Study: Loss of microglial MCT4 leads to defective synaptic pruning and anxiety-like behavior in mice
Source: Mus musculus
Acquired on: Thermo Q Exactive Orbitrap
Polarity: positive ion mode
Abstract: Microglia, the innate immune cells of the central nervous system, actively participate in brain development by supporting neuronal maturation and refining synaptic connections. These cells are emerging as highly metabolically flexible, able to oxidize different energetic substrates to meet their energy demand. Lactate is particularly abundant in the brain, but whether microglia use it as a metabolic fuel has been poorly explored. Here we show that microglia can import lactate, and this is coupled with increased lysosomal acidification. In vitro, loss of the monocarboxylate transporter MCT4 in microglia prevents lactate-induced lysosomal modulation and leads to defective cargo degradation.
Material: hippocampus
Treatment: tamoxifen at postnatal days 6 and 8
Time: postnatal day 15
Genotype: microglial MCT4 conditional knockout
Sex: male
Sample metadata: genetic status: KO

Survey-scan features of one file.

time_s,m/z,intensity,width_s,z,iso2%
81,182.985,1.6e7,58,1,3
81,90.526,1.4e7,12,-,-
81,131.974,7.1e6,46,1,-
81,141.959,6.7e6,29,1,1
81,89.507,4.5e6,3,-,-
81,159.969,4.1e6,3,1,1
81,125.986,4.1e6,44,1,-
81,143.997,2.4e6,12,1,-
81,120.024,1.3e6,44,-,-
81,158.962,1.3e6,44,-,-
81,111.968,1.0e6,54,-,-
81,180.990,8.9e5,57,-,-
81,83.060,1.1e7,3,-,-
82,70.013,1.5e6,13,-,-
82,79.018,2.9e6,22,-,-
83,89.507,3.7e6,2,-,-
83,88.023,9.5e5,24,-,-
84,98.512,2.0e7,3,-,-
84,120.081,2.4e6,14,-,-
84,91.028,9.5e5,56,-,-
84,99.512,7.8e5,53,-,-
84,113.964,1.8e7,5,-,-
84,90.526,1.5e7,9,-,-
84,83.060,9.4e6,2,-,-
84,81.521,3.9e6,1,-,-
84,89.507,4.4e6,2,-,-
84,159.969,3.9e6,4,-,-
84,99.531,3.1e6,56,-,-
85,83.060,1.1e7,5,-,-
86,83.061,8.1e6,2,-,-
86,70.013,1.3e6,1,-,-
89,102.034,1.6e7,7,-,-
89,98.512,2.1e7,6,-,-
89,89.507,4.6e6,5,-,-
89,81.521,3.4e6,9,-,-
89,109.023,1.5e6,5,-,-
90,83.060,9.7e6,1,-,-
90,89.507,4.0e6,2,-,-
91,143.997,1.7e6,12,-,-
91,109.023,1.7e6,7,-,-
91,90.526,1.0e7,2,-,-
92,113.964,1.9e7,6,-,-
92,83.060,1.0e7,2,-,-
93,97.515,1.3e6,61,-,-
94,98.512,2.0e7,4,-,-
94,111.020,1.6e6,2,-,-
96,81.521,2.7e6,2,-,-
96,98.512,2.0e7,2,-,-
96,83.060,9.5e6,3,-,-
96,89.507,4.3e6,1,-,-
96,70.013,1.1e6,2,-,-
98,83.060,1.3e7,2,-,-
98,81.521,2.7e6,3,-,-
98,113.964,1.8e7,1,-,-
98,89.507,4.6e6,2,-,-
98,159.969,3.4e6,1,-,-
98,109.023,1.7e6,2,-,-
100,113.964,1.7e7,2,-,-
100,220.118,8.2e5,5,1,-
101,194.118,2.6e6,2,1,-
101,98.512,2.1e7,5,1,-
102,81.521,3.1e6,3,-,-
102,89.507,6.4e6,2,-,-
103,298.097,3.1e6,1,1,-
103,153.139,2.1e6,3,1,-
103,83.060,3.1e7,2,-,-
103,188.071,1.4e7,1,1,-
103,205.097,1.3e7,1,1,-
103,111.039,2.6e6,7,-,-
104,81.521,3.0e6,5,-,-
104,102.034,2.3e7,5,-,-
104,89.507,8.0e6,2,-,-
104,344.228,1.1e6,1,-,-
104,94.045,7.7e5,11,-,-
105,102.536,2.0e6,10,-,-
105,246.170,1.4e6,1,-,-
106,130.159,1.6e6,1,-,-
106,139.988,1.0e6,16,-,-
107,110.020,8.8e7,9,1,2
107,154.990,5.3e7,8,1,2
107,102.034,2.3e7,4,-,-
107,89.507,8.7e6,2,-,-
107,110.522,6.9e6,9,-,-
107,122.547,5.9e6,8,-,-
107,109.023,5.4e6,9,1,68
107,152.995,3.4e6,8,-,-
107,138.996,1.5e6,8,-,-
107,111.519,1.3e6,10,1,-
107,144.982,1.1e6,10,-,-
107,137.988,1.1e6,10,-,-
107,109.522,1.1e6,10,-,-
107,155.991,9.3e5,8,1,44
107,69.045,7.8e5,12,-,-
107,139.018,6.8e6,8,1,1
107,196.017,6.4e6,7,1,2
107,224.012,9.4e5,6,1,-
107,83.060,8.7e7,2,1,-
107,201.160,4.1e6,1,1,-
108,204.105,1.5e6,1,-,-
108,102.034,1.5e7,2,-,-
